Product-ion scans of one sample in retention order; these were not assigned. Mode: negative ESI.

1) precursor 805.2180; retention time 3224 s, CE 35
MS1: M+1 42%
**Very strong (over 70%)** 761.3251
**Medium (10 to 30%)** 760.2221
**Weak (up to 10%)** 587.3550

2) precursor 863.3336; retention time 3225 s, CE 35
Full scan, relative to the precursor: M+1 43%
**Very strong (over 70%)** 545.2070
**Strong (30 to 70%)** 269.1087 563.2170 803.3403 845.3781
**Medium (10 to 30%)** 546.2663 564.3304 593.3580 804.3277 846.3510
**Weak (up to 10%)** 270.1357 317.2702 431.2635 594.4011

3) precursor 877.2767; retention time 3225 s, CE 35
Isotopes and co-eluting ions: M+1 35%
**Very strong (over 70%)** 833.3548
**Medium (10 to 30%)** 832.7453

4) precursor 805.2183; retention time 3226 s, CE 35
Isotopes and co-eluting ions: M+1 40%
**Very strong (over 70%)** 761.2724
**Medium (10 to 30%)** 760.3889

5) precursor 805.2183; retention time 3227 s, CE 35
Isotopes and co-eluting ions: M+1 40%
**Very strong (over 70%)** 761.2744
**Strong (30 to 70%)** 762.2411
**Weak (up to 10%)** 269.1498 563.2297 587.3502 787.2733

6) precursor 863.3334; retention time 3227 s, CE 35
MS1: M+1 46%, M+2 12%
**Very strong (over 70%)** 545.2407
**Strong (30 to 70%)** 269.0829 563.2206 803.3799 845.3632
**Medium (10 to 30%)** 546.3304 564.2282 593.3858 804.4487 846.4195
**Weak (up to 10%)** 270.2133 317.3540 431.3229 594.4258

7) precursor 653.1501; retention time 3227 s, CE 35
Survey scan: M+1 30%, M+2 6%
**Very strong (over 70%)** 353.2131
**Strong (30 to 70%)** 299.1053
**Medium (10 to 30%)** 285.0725
**Weak (up to 10%)** 190.9639 209.0466 271.1359 283.9808 339.2136 447.1594 461.1614

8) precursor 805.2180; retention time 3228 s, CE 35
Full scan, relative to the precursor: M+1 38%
**Very strong (over 70%)** 761.2549
**Medium (10 to 30%)** 762.3060

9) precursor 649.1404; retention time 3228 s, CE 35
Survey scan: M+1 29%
**Very strong (over 70%)** 605.5000
**Strong (30 to 70%)** 481.3140 617.2740 631.2811
**Medium (10 to 30%)** 312.9207 317.2395 473.5182 499.1145 523.0654 573.1653 586.5569 587.4230 589.4604 613.3863

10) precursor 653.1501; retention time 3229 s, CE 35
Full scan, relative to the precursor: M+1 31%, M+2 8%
**Very strong (over 70%)** 353.2670
**Strong (30 to 70%)** 299.1504
**Medium (10 to 30%)** 285.0900
**Weak (up to 10%)** 190.9983 209.1102 271.1409 284.1040 339.2703 447.2883 461.2946

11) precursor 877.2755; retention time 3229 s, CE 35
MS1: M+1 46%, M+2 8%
**Very strong (over 70%)** 833.3303
**Medium (10 to 30%)** 832.5969
**Weak (up to 10%)** 569.3708 831.4920

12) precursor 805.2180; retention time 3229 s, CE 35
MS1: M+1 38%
**Very strong (over 70%)** 763.2778
**Strong (30 to 70%)** 762.1312
**Medium (10 to 30%)** 603.3337 746.4531 788.4766
**Weak (up to 10%)** 501.1776 519.3923 587.5277 614.3552 628.5869 747.4404 751.3935 775.4814 789.3613

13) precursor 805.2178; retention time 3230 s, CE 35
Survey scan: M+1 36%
**Very strong (over 70%)** 761.2970

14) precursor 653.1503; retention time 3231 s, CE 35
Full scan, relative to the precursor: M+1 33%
**Very strong (over 70%)** 353.1512
**Strong (30 to 70%)** 299.1765
**Medium (10 to 30%)** 285.0622
**Weak (up to 10%)** 190.9974 209.0575 271.1479 284.0947 339.0898 447.2640 461.2709

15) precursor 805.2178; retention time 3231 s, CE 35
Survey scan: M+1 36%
**Very strong (over 70%)** 762.2573
**Strong (30 to 70%)** 763.4069
**Weak (up to 10%)** 269.0680 519.2357 603.1752 661.4799 759.4321 760.7935 775.4268 779.4984 789.1778

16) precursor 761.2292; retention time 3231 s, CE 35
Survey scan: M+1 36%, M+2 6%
**Very strong (over 70%)** 587.2482
**Strong (30 to 70%)** 605.2419
**Weak (up to 10%)** 269.0564

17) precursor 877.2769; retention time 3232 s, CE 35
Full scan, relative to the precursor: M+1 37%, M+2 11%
**Very strong (over 70%)** 833.4007
**Medium (10 to 30%)** 832.2978
**Weak (up to 10%)** 569.2183 831.2513

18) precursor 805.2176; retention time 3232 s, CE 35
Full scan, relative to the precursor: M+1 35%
**Very strong (over 70%)** 763.2924
**Strong (30 to 70%)** 762.2293
**Weak (up to 10%)** 268.9543 485.5392 537.4581 546.3344 599.3486 603.2729 677.4509 761.3018 764.1747 773.0612 775.7476 789.4473

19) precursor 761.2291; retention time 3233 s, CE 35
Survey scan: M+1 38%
**Very strong (over 70%)** 587.2752
**Strong (30 to 70%)** 605.2521
**Weak (up to 10%)** 269.0339 719.3361

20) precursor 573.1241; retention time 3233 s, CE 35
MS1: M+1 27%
**Very strong (over 70%)** 529.2003
**Weak (up to 10%)** 261.2605 285.0769 369.4055 407.1157 487.3432 492.2320 511.2053 513.3353 537.3009 550.8271 554.4039 555.3080

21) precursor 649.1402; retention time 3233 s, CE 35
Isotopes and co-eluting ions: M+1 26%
**Very strong (over 70%)** 605.2756 631.3692 632.2360
**Strong (30 to 70%)** 473.3781 563.9214 617.5112
**Medium (10 to 30%)** 213.9661 573.3775 603.4512 606.2061 614.3832 620.3839
**Weak (up to 10%)** 361.3228 618.3008

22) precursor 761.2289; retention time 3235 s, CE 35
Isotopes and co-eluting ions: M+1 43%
**Very strong (over 70%)** 587.2164
**Strong (30 to 70%)** 605.2601
**Weak (up to 10%)** 269.0426 473.3297

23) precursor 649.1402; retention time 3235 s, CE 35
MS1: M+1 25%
**Very strong (over 70%)** 473.4471 605.5438 631.5390
**Strong (30 to 70%)** 471.3657 564.2381 573.2990 575.5261 590.4365 606.4139 617.4059 635.5500
**Medium (10 to 30%)** 361.0422 551.1231 603.5903

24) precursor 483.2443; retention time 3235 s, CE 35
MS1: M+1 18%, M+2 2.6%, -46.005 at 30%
**Very strong (over 70%)** 437.2887

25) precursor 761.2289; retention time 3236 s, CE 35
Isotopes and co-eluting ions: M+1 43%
**Very strong (over 70%)** 587.3398
**Strong (30 to 70%)** 588.2585 605.2816
**Medium (10 to 30%)** 606.2901
**Weak (up to 10%)** 269.1213

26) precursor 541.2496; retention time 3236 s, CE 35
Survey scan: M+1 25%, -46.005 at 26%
**Very strong (over 70%)** 497.3881 523.2375
**Strong (30 to 70%)** 324.9761 387.9724 465.1105 467.4724 499.2852 509.2123 513.3107 527.3705
**Medium (10 to 30%)** 195.0304 345.2114 423.2345 526.4304

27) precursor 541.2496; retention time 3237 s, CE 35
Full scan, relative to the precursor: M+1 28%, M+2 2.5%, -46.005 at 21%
**Very strong (over 70%)** 523.2247
**Strong (30 to 70%)** 481.3669 497.3049 505.4733 509.2794 513.3538 526.3054
**Medium (10 to 30%)** 214.8732 361.2263 380.4581 397.3613 403.2568 437.1458 465.1984

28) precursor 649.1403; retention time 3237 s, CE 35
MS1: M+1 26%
**Very strong (over 70%)** 473.2299 631.2177 632.3615
**Strong (30 to 70%)** 373.4574 500.1911 573.4760 604.4289 605.4086 606.1158 617.1251
**Medium (10 to 30%)** 287.9948 479.0231 499.4059 589.3246

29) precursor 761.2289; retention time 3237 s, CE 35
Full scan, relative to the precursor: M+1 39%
**Very strong (over 70%)** 587.2979
**Strong (30 to 70%)** 588.2515 605.2469
**Medium (10 to 30%)** 606.2565
**Weak (up to 10%)** 269.1126

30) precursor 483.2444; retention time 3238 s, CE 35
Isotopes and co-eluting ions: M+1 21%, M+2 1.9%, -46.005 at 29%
**Very strong (over 70%)** 437.2827

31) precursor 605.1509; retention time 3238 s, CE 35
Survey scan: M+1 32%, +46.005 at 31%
**Very strong (over 70%)** 269.1047
**Strong (30 to 70%)** 473.2157 563.2654
**Medium (10 to 30%)** 545.2538
**Weak (up to 10%)** 311.1698 443.3262

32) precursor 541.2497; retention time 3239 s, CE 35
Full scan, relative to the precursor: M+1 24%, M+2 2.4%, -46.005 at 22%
**Very strong (over 70%)** 509.2335
**Strong (30 to 70%)** 403.1607 522.2706 526.5466
**Medium (10 to 30%)** 243.1183 377.2170 443.1290 472.9364 481.3494 489.2774 511.2300 523.0572 531.8076
**Weak (up to 10%)** 499.3672

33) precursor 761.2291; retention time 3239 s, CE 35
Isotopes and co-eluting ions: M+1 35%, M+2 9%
**Very strong (over 70%)** 587.2945
**Strong (30 to 70%)** 588.2731 605.2471
**Medium (10 to 30%)** 606.3208
**Weak (up to 10%)** 269.1064 270.2087

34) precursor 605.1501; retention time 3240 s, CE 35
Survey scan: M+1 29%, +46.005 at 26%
**Very strong (over 70%)** 269.0434
**Strong (30 to 70%)** 473.2437 563.2004
**Medium (10 to 30%)** 545.2880
**Weak (up to 10%)** 311.1391 429.4738 443.1196 455.2383

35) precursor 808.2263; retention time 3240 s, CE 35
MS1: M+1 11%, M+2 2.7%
**Very strong (over 70%)** 764.2812
**Medium (10 to 30%)** 746.9418 763.4759 775.5573
**Weak (up to 10%)** 519.2223 603.3923 607.6890 631.5213 643.5840 715.0110 758.8344 759.4931 760.3951 789.5428

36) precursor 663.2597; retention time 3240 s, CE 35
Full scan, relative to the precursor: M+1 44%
**Very strong (over 70%)** 631.2529
**Strong (30 to 70%)** 645.2361
**Medium (10 to 30%)** 523.2900 569.3215 587.3337 613.3871
**Weak (up to 10%)** 491.4006 539.3367 589.2199 601.3069 619.0001 633.2121

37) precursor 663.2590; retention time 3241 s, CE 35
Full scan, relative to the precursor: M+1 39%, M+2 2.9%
**Very strong (over 70%)** 631.3256
**Strong (30 to 70%)** 645.3931
**Medium (10 to 30%)** 523.2280 587.2513 613.3024
**Weak (up to 10%)** 491.3260 539.2822 569.4458 601.2706 603.3288 619.3842 630.6284 633.3656 644.6691

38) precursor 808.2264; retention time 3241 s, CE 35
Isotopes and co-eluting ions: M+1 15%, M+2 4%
**Very strong (over 70%)** 764.2946
**Strong (30 to 70%)** 763.2623
**Medium (10 to 30%)** 775.6700 789.2942
**Weak (up to 10%)** 527.2476 563.4962 603.2318 632.2260 747.5082 759.3751 760.3229 761.5933 785.6348 790.4018

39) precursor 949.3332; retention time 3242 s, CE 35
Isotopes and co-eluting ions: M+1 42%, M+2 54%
**Very strong (over 70%)** 905.4455
**Weak (up to 10%)** 587.2518 605.1797 889.3806 931.3578

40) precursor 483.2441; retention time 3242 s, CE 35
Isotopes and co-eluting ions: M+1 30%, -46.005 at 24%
**Very strong (over 70%)** 437.2209
**Weak (up to 10%)** 291.2419

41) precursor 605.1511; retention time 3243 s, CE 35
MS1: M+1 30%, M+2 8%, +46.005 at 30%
**Very strong (over 70%)** 269.1653
**Strong (30 to 70%)** 473.1964 563.3337
**Medium (10 to 30%)** 545.2745
**Weak (up to 10%)** 311.0444 429.4086 443.2938 455.2306 587.3414

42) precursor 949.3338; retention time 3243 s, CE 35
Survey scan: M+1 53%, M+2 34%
**Very strong (over 70%)** 905.4106
**Weak (up to 10%)** 587.1918 605.2978 889.4097 904.2494 931.5311

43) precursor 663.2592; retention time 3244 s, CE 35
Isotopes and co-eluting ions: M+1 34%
**Very strong (over 70%)** 631.2480
**Strong (30 to 70%)** 645.2752
**Medium (10 to 30%)** 523.2547 569.3277 613.3696
**Weak (up to 10%)** 491.2614 539.2487 587.3251 601.3207 633.2183

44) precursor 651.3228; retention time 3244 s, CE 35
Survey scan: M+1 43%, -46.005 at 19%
**Very strong (over 70%)** 475.3912
**Medium (10 to 30%)** 633.4058
**Weak (up to 10%)** 457.3047 589.4454 591.4918 607.2949 619.3531

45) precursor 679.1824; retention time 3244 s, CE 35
**Very strong (over 70%)** 503.4659
**Strong (30 to 70%)** 647.3126 661.4303
**Medium (10 to 30%)** 602.3850 603.3400 617.4547 635.4040 646.2519 660.5670
**Weak (up to 10%)** 501.1239 515.2925 543.5855 634.4470 664.4003

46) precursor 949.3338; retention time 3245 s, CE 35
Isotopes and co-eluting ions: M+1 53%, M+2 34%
**Very strong (over 70%)** 905.3436
**Strong (30 to 70%)** 906.3989
**Weak (up to 10%)** 587.3470 588.2983 605.3763 606.2974 889.2966 931.5528 932.4044

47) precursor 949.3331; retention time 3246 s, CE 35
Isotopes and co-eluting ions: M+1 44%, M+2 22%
**Very strong (over 70%)** 905.3634
**Weak (up to 10%)** 587.2789 605.3432 889.3257 931.4244

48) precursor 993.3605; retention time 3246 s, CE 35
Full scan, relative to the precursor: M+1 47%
**Very strong (over 70%)** 949.5673
**Medium (10 to 30%)** 948.9377

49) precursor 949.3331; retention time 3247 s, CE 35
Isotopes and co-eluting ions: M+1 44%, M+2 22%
**Very strong (over 70%)** 905.3394
**Strong (30 to 70%)** 906.3753
**Medium (10 to 30%)** 587.2585
**Weak (up to 10%)** 361.3781 588.2694 605.2521 606.2114 889.5397 931.3255

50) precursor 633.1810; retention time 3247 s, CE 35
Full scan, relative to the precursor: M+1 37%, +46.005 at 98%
**Very strong (over 70%)** 545.2061
**Weak (up to 10%)** 269.1615 563.2347

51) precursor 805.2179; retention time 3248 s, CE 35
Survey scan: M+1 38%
**Very strong (over 70%)** 761.2489

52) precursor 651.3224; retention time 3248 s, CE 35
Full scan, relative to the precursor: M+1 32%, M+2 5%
**Very strong (over 70%)** 475.3882
**Medium (10 to 30%)** 607.2617 633.3862
**Weak (up to 10%)** 457.4625 589.5012 591.5065 619.4267

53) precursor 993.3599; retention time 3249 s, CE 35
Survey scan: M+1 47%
**Very strong (over 70%)** 949.4948
**Weak (up to 10%)** 948.4583

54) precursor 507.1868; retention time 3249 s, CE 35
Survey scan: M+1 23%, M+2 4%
**Very strong (over 70%)** 162.9700 199.1322 343.1126
**Strong (30 to 70%)** 241.1742 283.0923 471.1165
**Medium (10 to 30%)** 154.9683 253.1103 461.2064
**Weak (up to 10%)** 181.1679 223.0720 344.1741 345.1546 463.2647

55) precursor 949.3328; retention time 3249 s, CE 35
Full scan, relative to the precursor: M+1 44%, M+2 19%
**Very strong (over 70%)** 905.4150
**Weak (up to 10%)** 587.2641 605.2581 889.3580 906.4616 931.3520

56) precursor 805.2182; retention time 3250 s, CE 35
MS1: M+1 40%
**Very strong (over 70%)** 761.2652

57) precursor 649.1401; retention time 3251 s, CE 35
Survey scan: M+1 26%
**Very strong (over 70%)** 605.2283 631.3737
**Strong (30 to 70%)** 617.4213
**Medium (10 to 30%)** 287.3165 313.1894 373.1425 457.2183 473.4958 509.3168 560.7577 572.3599 573.2211 589.4173 616.2126

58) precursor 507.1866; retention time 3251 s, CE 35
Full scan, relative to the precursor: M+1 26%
**Very strong (over 70%)** 163.0561 199.1137 343.1363
**Strong (30 to 70%)** 241.1396 283.1186
**Medium (10 to 30%)** 155.0643 253.0083 461.3591 471.1424
**Weak (up to 10%)** 181.0581 223.0564 237.1758 255.0597 460.7455

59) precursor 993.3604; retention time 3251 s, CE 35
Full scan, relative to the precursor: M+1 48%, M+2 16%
**Very strong (over 70%)** 949.4851
**Strong (30 to 70%)** 948.8644

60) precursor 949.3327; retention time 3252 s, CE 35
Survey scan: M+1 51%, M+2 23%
**Very strong (over 70%)** 433.2644 906.4171
**Strong (30 to 70%)** 907.4692
**Medium (10 to 30%)** 299.2529 355.1516 397.2716
**Weak (up to 10%)** 284.1863 295.1394 427.0555 456.8542 588.2157 606.2475 905.3386 932.2447

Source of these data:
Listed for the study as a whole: Petroselinum crispum, blank sample
Mass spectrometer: LTQ-FT (Thermo Fisher Scientific)
This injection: cultivar: Paramount; tissue: shoot; treatment: cultivation shelf grown, 15N labeled; organism: Petroselinum crispum
Project: LC-MS analysis of parsley
Accession: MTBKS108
